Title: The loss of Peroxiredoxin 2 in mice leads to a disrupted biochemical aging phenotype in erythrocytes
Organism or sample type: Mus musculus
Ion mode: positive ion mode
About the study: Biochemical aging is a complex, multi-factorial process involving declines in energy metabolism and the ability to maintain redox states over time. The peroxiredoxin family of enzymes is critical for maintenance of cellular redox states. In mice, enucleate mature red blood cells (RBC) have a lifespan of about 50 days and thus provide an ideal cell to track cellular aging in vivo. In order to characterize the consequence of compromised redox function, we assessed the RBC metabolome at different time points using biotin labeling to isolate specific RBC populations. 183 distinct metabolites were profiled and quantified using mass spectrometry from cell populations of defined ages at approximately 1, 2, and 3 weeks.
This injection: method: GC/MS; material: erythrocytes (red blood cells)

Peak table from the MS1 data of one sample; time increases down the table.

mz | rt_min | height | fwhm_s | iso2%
264.3 | 16.70 | 7.3e4 | 2 | -
249.1 | 16.71 | 1.1e5 | 6 | -
96.8 | 16.71 | 8.1e4 | 3 | -
145.3 | 16.71 | 7.4e4 | 2 | -
265.1 | 16.72 | 1.4e5 | 3 | -
356.1 | 16.72 | 1.0e5 | 2 | -
399.0 | 16.72 | 7.5e4 | 1 | -
204.6 | 16.73 | 9.8e4 | 4 | -
103.1 | 16.74 | 7.5e4 | 2 | -
177.1 | 16.75 | 1.5e5 | 4 | -
197.2 | 16.75 | 7.9e4 | 1 | -
80.9 | 16.75 | 7.4e4 | 1 | -
279.5 | 16.75 | 6.6e4 | 1 | -
176.9 | 16.75 | 1.1e5 | 3 | -
429.9 | 16.76 | 9.1e4 | 1 | -
340.2 | 16.76 | 9.0e4 | 7 | -
356.1 | 16.76 | 7.7e4 | 1 | -
324.5 | 16.77 | 1.1e5 | 2 | -
357.2 | 16.77 | 7.0e4 | 1 | -
72.1 | 16.77 | 1.7e5 | 5 | -
96.7 | 16.77 | 1.1e5 | 2 | -
355.2 | 16.78 | 2.1e5 | 5 | -
430.2 | 16.78 | 1.2e5 | 3 | -
324.9 | 16.79 | 1.9e5 | 3 | -
355.6 | 16.79 | 8.5e4 | 2 | -
78.1 | 16.79 | 7.0e4 | 5 | -
203.5 | 16.79 | 7.6e4 | 2 | -
149.5 | 16.79 | 6.8e4 | 2 | -
344.1 | 16.80 | 6.6e4 | 1 | -
130.9 | 16.80 | 8.0e4 | 4 | -
117.1 | 16.80 | 7.4e4 | 6 | -
431.2 | 16.80 | 7.1e4 | 4 | -
278.8 | 16.81 | 9.3e4 | 2 | -
295.1 | 16.81 | 6.8e4 | 2 | -
162.9 | 16.82 | 1.0e5 | 2 | -
146.2 | 16.82 | 9.0e4 | 4 | -
97.1 | 16.82 | 7.4e4 | 1 | -
115.0 | 16.82 | 6.7e4 | 2 | -
77.4 | 16.82 | 7.0e4 | 1 | -
197.1 | 16.82 | 6.7e4 | 2 | -
145.1 | 16.82 | 7.4e4 | 2 | -
295.0 | 16.83 | 8.1e4 | 1 | -
339.2 | 16.83 | 7.7e4 | 4 | -
132.2 | 16.84 | 1.0e5 | 2 | -
205.2 | 16.85 | 1.6e5 | 8 | -
267.9 | 16.85 | 6.6e4 | 1 | -
250.9 | 16.85 | 9.3e4 | 1 | -
284.2 | 16.85 | 7.8e4 | 1 | -
283.1 | 16.85 | 2.2e5 | 8 | -
148.1 | 16.85 | 1.7e5 | 4 | -
343.1 | 16.85 | 1.5e5 | 5 | -
248.7 | 16.85 | 9.3e4 | 2 | -
415.2 | 16.85 | 9.2e4 | 5 | -
96.8 | 16.85 | 7.7e4 | 3 | -
313.2 | 16.85 | 6.9e4 | 1 | -
327.0 | 16.86 | 2.3e5 | 8 | -
204.7 | 16.86 | 8.6e4 | 1 | -
266.2 | 16.86 | 8.2e4 | 2 | -
221.4 | 16.86 | 1.8e5 | 1 | -
77.1 | 16.86 | 8.7e4 | 1 | -
194.2 | 16.86 | 8.4e4 | 6 | -
354.7 | 16.86 | 7.8e4 | 2 | -
204.1 | 16.86 | 6.8e4 | 4 | -
220.8 | 16.87 | 9.4e4 | 2 | -
89.0 | 16.87 | 6.9e4 | 4 | -
356.0 | 16.88 | 8.4e4 | 3 | -
134.1 | 16.88 | 7.2e4 | 6 | -
190.2 | 16.88 | 7.1e4 | 5 | -
280.4 | 16.90 | 2.0e5 | 3 | -
192.6 | 16.92 | 1.2e5 | 1 | -
72.4 | 16.92 | 2.9e5 | 3 | -
415.2 | 16.92 | 1.1e5 | 2 | -
135.0 | 16.92 | 1.1e5 | 4 | -
59.1 | 16.92 | 8.3e4 | 7 | -
401.1 | 16.92 | 1.1e5 | 1 | 21
220.6 | 16.92 | 8.7e4 | 3 | -
133.9 | 16.92 | 6.9e4 | 4 | -
210.1 | 16.93 | 1.1e5 | 4 | -
340.3 | 16.93 | 9.1e4 | 2 | -
428.7 | 16.94 | 8.2e4 | 1 | -
324.6 | 16.94 | 7.4e4 | 2 | -
279.6 | 16.94 | 7.1e4 | 2 | -
176.3 | 16.94 | 7.0e4 | 4 | -
430.3 | 16.94 | 6.9e4 | 2 | -
222.1 | 16.94 | 6.5e4 | 4 | -
96.8 | 16.95 | 7.3e4 | 5 | -
146.4 | 16.95 | 1.2e5 | 2 | -
266.2 | 16.95 | 1.1e5 | 2 | -
222.3 | 16.96 | 9.5e4 | 3 | -
131.1 | 16.96 | 7.0e4 | 3 | -
132.7 | 16.97 | 1.6e5 | 1 | -
163.1 | 16.97 | 7.8e4 | 2 | -
192.7 | 16.97 | 1.7e5 | 2 | -
97.1 | 16.98 | 7.8e4 | 2 | -
343.3 | 16.98 | 6.6e4 | 2 | -
279.7 | 16.98 | 1.2e5 | 3 | -
149.2 | 16.99 | 1.1e5 | 4 | -
192.1 | 16.99 | 1.3e5 | 7 | -
415.1 | 16.99 | 8.7e4 | 4 | -
190.4 | 16.99 | 8.2e4 | 2 | -
88.0 | 16.99 | 6.7e4 | 2 | -
400.2 | 16.99 | 6.5e4 | 1 | -
206.3 | 17.00 | 3.4e5 | 2 | -
203.8 | 17.00 | 7.3e4 | 3 | -
78.0 | 17.00 | 8.6e4 | 3 | -
179.1 | 17.00 | 8.1e4 | 6 | -
197.2 | 17.01 | 8.2e4 | 4 | -
77.2 | 17.01 | 6.9e4 | 2 | -
95.4 | 17.01 | 1.3e5 | 1 | -
134.4 | 17.01 | 8.3e4 | 2 | -
295.1 | 17.01 | 6.5e4 | 2 | -
220.8 | 17.02 | 9.7e4 | 2 | -
134.0 | 17.02 | 6.6e4 | 3 | -
205.9 | 17.02 | 2.3e5 | 4 | -
205.0 | 17.02 | 1.3e5 | 4 | -
310.9 | 17.02 | 7.1e4 | 1 | -
324.6 | 17.02 | 6.7e4 | 2 | -
427.9 | 17.02 | 7.4e4 | 2 | -
342.1 | 17.03 | 2.2e5 | 18 | -
146.5 | 17.03 | 1.7e5 | 2 | -
59.1 | 17.03 | 9.4e4 | 3 | -
117.1 | 17.03 | 6.6e4 | 1 | -
265.2 | 17.04 | 1.5e5 | 5 | -
115.0 | 17.04 | 6.7e4 | 1 | -
71.2 | 17.04 | 6.5e4 | 2 | -
268.2 | 17.05 | 9.7e4 | 2 | -
266.4 | 17.05 | 7.6e4 | 3 | -
340.5 | 17.05 | 1.6e5 | 2 | -
205.4 | 17.05 | 1.6e5 | 2 | -
280.2 | 17.05 | 1.3e5 | 1 | -
325.1 | 17.06 | 2.0e5 | 5 | -
328.0 | 17.06 | 8.2e4 | 2 | -
220.7 | 17.06 | 7.6e4 | 2 | -
77.1 | 17.06 | 8.6e4 | 5 | -
415.1 | 17.07 | 9.4e4 | 3 | -
253.1 | 17.07 | 8.7e4 | 1 | -
279.8 | 17.07 | 9.4e4 | 2 | -
222.1 | 17.07 | 8.0e4 | 4 | -
431.2 | 17.07 | 6.6e4 | 3 | -
89.1 | 17.07 | 6.5e4 | 1 | -
343.0 | 17.08 | 1.2e5 | 1 | -
430.2 | 17.08 | 9.6e4 | 3 | -
269.1 | 17.09 | 1.0e5 | 1 | -
194.1 | 17.09 | 7.7e4 | 2 | -
131.0 | 17.09 | 8.2e4 | 2 | -
117.1 | 17.09 | 7.1e4 | 3 | -
205.5 | 17.10 | 2.4e5 | 2 | -
326.1 | 17.10 | 1.1e5 | 3 | -
310.7 | 17.10 | 6.5e4 | 1 | -
251.1 | 17.10 | 1.0e5 | 4 | -
204.1 | 17.10 | 7.8e4 | 3 | -
340.2 | 17.11 | 1.3e5 | 2 | -
339.2 | 17.11 | 7.3e4 | 1 | -
355.1 | 17.11 | 2.2e5 | 3 | -
72.2 | 17.11 | 1.7e5 | 6 | -
118.9 | 17.11 | 1.2e5 | 4 | -
429.9 | 17.12 | 6.9e4 | 3 | -
145.5 | 17.12 | 8.4e4 | 1 | -
77.9 | 17.12 | 7.3e4 | 2 | -
162.8 | 17.12 | 8.1e4 | 2 | -
163.1 | 17.13 | 7.1e4 | 1 | -
131.1 | 17.13 | 1.0e5 | 2 | -
284.2 | 17.13 | 9.1e4 | 7 | -
105.0 | 17.13 | 7.0e4 | 2 | -
415.9 | 17.13 | 6.8e4 | 2 | -
190.3 | 17.13 | 6.7e4 | 3 | -
81.2 | 17.13 | 6.6e4 | 2 | -
311.2 | 17.14 | 7.0e4 | 7 | -
325.8 | 17.14 | 7.4e4 | 2 | -
197.4 | 17.14 | 7.2e4 | 2 | -
205.1 | 17.14 | 1.7e5 | 3 | -
103.1 | 17.14 | 6.7e4 | 3 | -
132.2 | 17.15 | 7.1e4 | 3 | -
357.0 | 17.15 | 6.6e4 | 3 | -
354.7 | 17.15 | 1.3e5 | 1 | -
97.4 | 17.15 | 6.7e4 | 1 | -
95.1 | 17.16 | 7.5e4 | 2 | -
96.8 | 17.16 | 7.4e4 | 6 | -
266.0 | 17.16 | 8.4e4 | 2 | -
280.2 | 17.17 | 1.2e5 | 2 | -
428.7 | 17.17 | 1.1e5 | 1 | -
77.1 | 17.17 | 1.0e5 | 1 | -
135.0 | 17.17 | 1.3e5 | 2 | -
210.2 | 17.17 | 9.3e4 | 6 | -
204.8 | 17.18 | 1.4e5 | 2 | -
340.3 | 17.18 | 1.0e5 | 3 | -
132.5 | 17.18 | 9.6e4 | 5 | -
115.1 | 17.18 | 8.4e4 | 3 | -
119.2 | 17.18 | 6.9e4 | 2 | -
192.3 | 17.19 | 7.2e4 | 2 | -
203.3 | 17.19 | 6.7e4 | 5 | -
96.0 | 17.20 | 2.9e5 | 7 | -
219.1 | 17.20 | 1.1e5 | 2 | -
96.8 | 17.20 | 8.5e4 | 1 | -
176.6 | 17.20 | 8.2e4 | 1 | -
431.1 | 17.22 | 7.1e4 | 4 | -
295.0 | 17.22 | 6.9e4 | 3 | -
72.1 | 17.22 | 1.4e5 | 2 | -
430.2 | 17.23 | 9.0e4 | 6 | -
354.6 | 17.23 | 8.9e4 | 2 | -
133.1 | 17.24 | 2.3e5 | 4 | -
59.1 | 17.24 | 8.5e4 | 4 | -
266.2 | 17.24 | 7.2e4 | 6 | -
133.9 | 17.24 | 7.1e4 | 4 | -
251.1 | 17.25 | 9.7e4 | 2 | -
204.1 | 17.25 | 8.5e4 | 2 | -
190.2 | 17.25 | 1.1e5 | 5 | -
210.2 | 17.25 | 9.3e4 | 1 | -
313.3 | 17.25 | 7.8e4 | 1 | -
177.1 | 17.26 | 1.1e5 | 10 | -
129.1 | 17.26 | 7.8e4 | 2 | -
77.1 | 17.26 | 7.3e4 | 1 | -
117.0 | 17.26 | 6.9e4 | 1 | -
253.2 | 17.26 | 7.6e4 | 2 | -
268.2 | 17.26 | 8.5e4 | 2 | -
145.3 | 17.27 | 8.3e4 | 3 | -
72.3 | 17.27 | 3.3e5 | 2 | -
133.1 | 17.29 | 2.6e5 | 9 | -
280.0 | 17.29 | 1.0e5 | 3 | -
95.2 | 17.29 | 6.9e4 | 3 | -
428.5 | 17.30 | 7.5e4 | 2 | -
179.0 | 17.30 | 7.0e4 | 2 | -
249.1 | 17.31 | 1.5e5 | 2 | -
129.1 | 17.31 | 7.3e4 | 2 | -
103.0 | 17.31 | 6.9e4 | 4 | -
340.2 | 17.31 | 1.6e5 | 2 | -
253.2 | 17.32 | 6.6e4 | 2 | -
204.6 | 17.32 | 1.2e5 | 4 | -
189.1 | 17.32 | 7.8e4 | 1 | -
82.3 | 17.32 | 7.2e4 | 1 | -
135.1 | 17.33 | 1.3e5 | 6 | -
328.1 | 17.33 | 8.1e4 | 10 | -
429.9 | 17.33 | 7.9e4 | 1 | -
222.1 | 17.33 | 7.3e4 | 5 | -
163.1 | 17.33 | 6.6e4 | 4 | -
280.4 | 17.34 | 1.9e5 | 5 | -
134.7 | 17.34 | 1.0e5 | 1 | -
203.2 | 17.34 | 7.7e4 | 2 | -
115.1 | 17.34 | 6.6e4 | 2 | -
72.2 | 17.34 | 2.1e5 | 3 | -
190.5 | 17.34 | 9.6e4 | 3 | -
220.2 | 17.35 | 7.5e4 | 2 | -
399.3 | 17.35 | 8.8e4 | 2 | -
356.2 | 17.36 | 7.1e4 | 3 | -
59.1 | 17.37 | 8.7e4 | 6 | -
71.1 | 17.37 | 7.9e4 | 4 | -
197.2 | 17.37 | 7.0e4 | 1 | -
131.1 | 17.37 | 6.6e4 | 2 | -
132.5 | 17.38 | 1.2e5 | 3 | -
86.9 | 17.38 | 6.5e4 | 2 | -
310.2 | 17.38 | 6.5e4 | 2 | -
266.4 | 17.38 | 6.5e4 | 3 | -
326.7 | 17.38 | 1.1e5 | 1 | -
129.0 | 17.38 | 8.3e4 | 3 | -
192.0 | 17.39 | 1.2e5 | 6 | -
71.4 | 17.39 | 8.2e4 | 6 | -
431.1 | 17.39 | 7.9e4 | 6 | -
339.2 | 17.39 | 6.9e4 | 6 | -
221.2 | 17.40 | 2.1e5 | 20 | -
57.1 | 17.40 | 8.1e4 | 1 | -
129.3 | 17.40 | 7.5e4 | 1 | -
96.9 | 17.40 | 8.9e4 | 3 | -
146.0 | 17.41 | 8.8e4 | 3 | -
295.2 | 17.41 | 7.8e4 | 3 | -
117.1 | 17.41 | 7.0e4 | 3 | -
324.7 | 17.41 | 1.2e5 | 2 | -
190.1 | 17.42 | 1.1e5 | 2 | -
269.2 | 17.42 | 7.0e4 | 2 | -
87.2 | 17.42 | 6.9e4 | 1 | -
134.9 | 17.43 | 8.8e4 | 1 | -
161.2 | 17.43 | 6.5e4 | 1 | -
134.4 | 17.43 | 7.2e4 | 1 | -
429.2 | 17.44 | 1.8e5 | 6 | -
163.0 | 17.44 | 9.8e4 | 3 | -
210.2 | 17.45 | 8.2e4 | 6 | -
430.3 | 17.45 | 9.0e4 | 2 | -
77.1 | 17.46 | 1.2e5 | 2 | -
415.1 | 17.46 | 9.7e4 | 2 | -
205.0 | 17.46 | 1.6e5 | 3 | -
264.8 | 17.46 | 1.2e5 | 4 | -
134.2 | 17.46 | 8.9e4 | 3 | -
149.1 | 17.47 | 1.1e5 | 2 | -
206.0 | 17.47 | 2.5e5 | 4 | -
190.6 | 17.47 | 2.5e5 | 2 | -
195.1 | 17.47 | 7.0e4 | 3 | -
279.8 | 17.48 | 1.0e5 | 2 | -
71.3 | 17.48 | 8.2e4 | 1 | -
134.0 | 17.49 | 8.3e4 | 2 | -
204.4 | 17.49 | 9.4e4 | 1 | -
328.1 | 17.49 | 7.6e4 | 4 | -
56.1 | 17.49 | 6.7e4 | 2 | -
177.2 | 17.50 | 1.3e5 | 4 | -
95.4 | 17.50 | 9.8e4 | 2 | -
401.2 | 17.50 | 6.8e4 | 2 | -
205.3 | 17.51 | 1.7e5 | 4 | -
146.2 | 17.51 | 1.1e5 | 2 | -
239.1 | 17.51 | 7.9e4 | 1 | -
326.1 | 17.51 | 1.1e5 | 5 | -
131.3 | 17.51 | 7.6e4 | 2 | -
250.9 | 17.51 | 9.0e4 | 6 | -
431.2 | 17.52 | 7.2e4 | 3 | -
367.2 | 17.53 | 7.4e4 | 1 | -
190.2 | 17.53 | 6.9e4 | 1 | -
58.9 | 17.53 | 6.5e4 | 3 | -
96.3 | 17.53 | 2.2e5 | 2 | -
249.1 | 17.53 | 1.2e5 | 2 | -
197.2 | 17.53 | 6.7e4 | 2 | -
89.3 | 17.54 | 7.3e4 | 1 | -
429.9 | 17.54 | 7.3e4 | 2 | -
135.1 | 17.55 | 1.2e5 | 6 | -
210.1 | 17.55 | 7.6e4 | 2 | -
295.2 | 17.55 | 6.7e4 | 1 | -
311.2 | 17.55 | 6.5e4 | 1 | -
146.4 | 17.56 | 1.3e5 | 3 | -
313.3 | 17.56 | 6.6e4 | 3 | -
71.1 | 17.56 | 6.5e4 | 2 | -
266.2 | 17.56 | 9.1e4 | 4 | -
284.2 | 17.56 | 8.0e4 | 4 | -
204.6 | 17.56 | 7.1e4 | 2 | -
145.3 | 17.56 | 9.7e4 | 2 | -
195.2 | 17.56 | 7.3e4 | 1 | -
72.2 | 17.58 | 1.8e5 | 2 | -
117.0 | 17.58 | 8.6e4 | 1 | -
95.4 | 17.58 | 1.1e5 | 2 | -
132.4 | 17.58 | 1.0e5 | 1 | -
266.5 | 17.58 | 1.0e5 | 2 | -
103.0 | 17.58 | 7.9e4 | 2 | -
431.1 | 17.59 | 8.4e4 | 1 | -
415.1 | 17.60 | 1.1e5 | 10 | -
428.5 | 17.60 | 7.7e4 | 2 | -
219.2 | 17.60 | 6.7e4 | 1 | -
203.4 | 17.60 | 6.5e4 | 6 | -
399.0 | 17.60 | 6.6e4 | 1 | -
119.0 | 17.60 | 8.4e4 | 2 | -
367.4 | 17.60 | 7.9e4 | 1 | -
131.0 | 17.60 | 6.8e4 | 6 | -
265.5 | 17.61 | 7.5e4 | 2 | -
344.1 | 17.61 | 6.5e4 | 4 | -
132.6 | 17.62 | 1.4e5 | 1 | -
195.2 | 17.62 | 7.4e4 | 2 | -
283.1 | 17.63 | 2.0e5 | 9 | -
205.2 | 17.63 | 1.4e5 | 3 | -
210.1 | 17.63 | 9.7e4 | 1 | -
340.0 | 17.63 | 9.1e4 | 3 | -
339.4 | 17.64 | 7.8e4 | 1 | -
97.0 | 17.65 | 9.0e4 | 2 | -
146.3 | 17.65 | 1.7e5 | 1 | -
204.6 | 17.65 | 1.0e5 | 4 | -
205.5 | 17.65 | 1.4e5 | 1 | -
428.9 | 17.65 | 1.3e5 | 2 | -
356.1 | 17.65 | 1.2e5 | 3 | -
253.1 | 17.65 | 9.4e4 | 1 | -
81.0 | 17.65 | 7.8e4 | 1 | -
430.2 | 17.66 | 1.3e5 | 3 | -
266.4 | 17.66 | 1.1e5 | 2 | -
131.2 | 17.66 | 7.1e4 | 4 | -
269.2 | 17.66 | 7.1e4 | 3 | -
344.2 | 17.67 | 6.5e4 | 1 | -
342.1 | 17.67 | 2.1e5 | 2 | -
295.0 | 17.67 | 7.9e4 | 2 | -
250.9 | 17.68 | 6.7e4 | 3 | -
340.6 | 17.68 | 2.3e5 | 2 | -
206.1 | 17.69 | 2.6e5 | 4 | -
279.2 | 17.69 | 6.7e4 | 4 | -
197.1 | 17.69 | 6.6e4 | 2 | -
357.1 | 17.69 | 8.0e4 | 1 | -
103.0 | 17.69 | 7.2e4 | 3 | -
132.2 | 17.69 | 6.6e4 | 1 | -
205.2 | 17.70 | 1.5e5 | 4 | -
77.1 | 17.70 | 8.4e4 | 3 | -
148.1 | 17.70 | 1.3e5 | 5 | -
343.1 | 17.70 | 1.5e5 | 6 | -
96.8 | 17.70 | 7.8e4 | 2 | -
401.0 | 17.70 | 6.8e4 | 1 | -
190.2 | 17.70 | 6.6e4 | 2 | -
222.2 | 17.70 | 6.6e4 | 1 | -
117.1 | 17.71 | 7.5e4 | 6 | -
71.9 | 17.71 | 7.0e4 | 2 | -
177.1 | 17.71 | 1.1e5 | 1 | -
328.1 | 17.72 | 9.9e4 | 2 | -
429.6 | 17.72 | 6.5e4 | 2 | -
149.0 | 17.72 | 1.2e5 | 3 | -
268.1 | 17.72 | 8.1e4 | 3 | -
223.2 | 17.73 | 7.2e4 | 2 | -
78.2 | 17.73 | 9.1e4 | 3 | -
202.2 | 17.73 | 6.8e4 | 2 | -
280.3 | 17.73 | 2.0e5 | 1 | -
431.3 | 17.73 | 8.5e4 | 2 | -
135.0 | 17.73 | 8.1e4 | 4 | -
179.1 | 17.73 | 7.3e4 | 1 | -
253.0 | 17.73 | 7.0e4 | 2 | -
354.2 | 17.74 | 6.5e4 | 2 | -
77.2 | 17.75 | 6.4e4 | 2 | -
250.0 | 17.75 | 6.5e4 | 2 | -
415.2 | 17.75 | 8.4e4 | 2 | -
129.1 | 17.75 | 7.2e4 | 1 | -
210.2 | 17.76 | 1.0e5 | 1 | -
250.7 | 17.76 | 8.3e4 | 2 | -
194.1 | 17.76 | 8.0e4 | 5 | -
71.5 | 17.76 | 7.6e4 | 1 | -
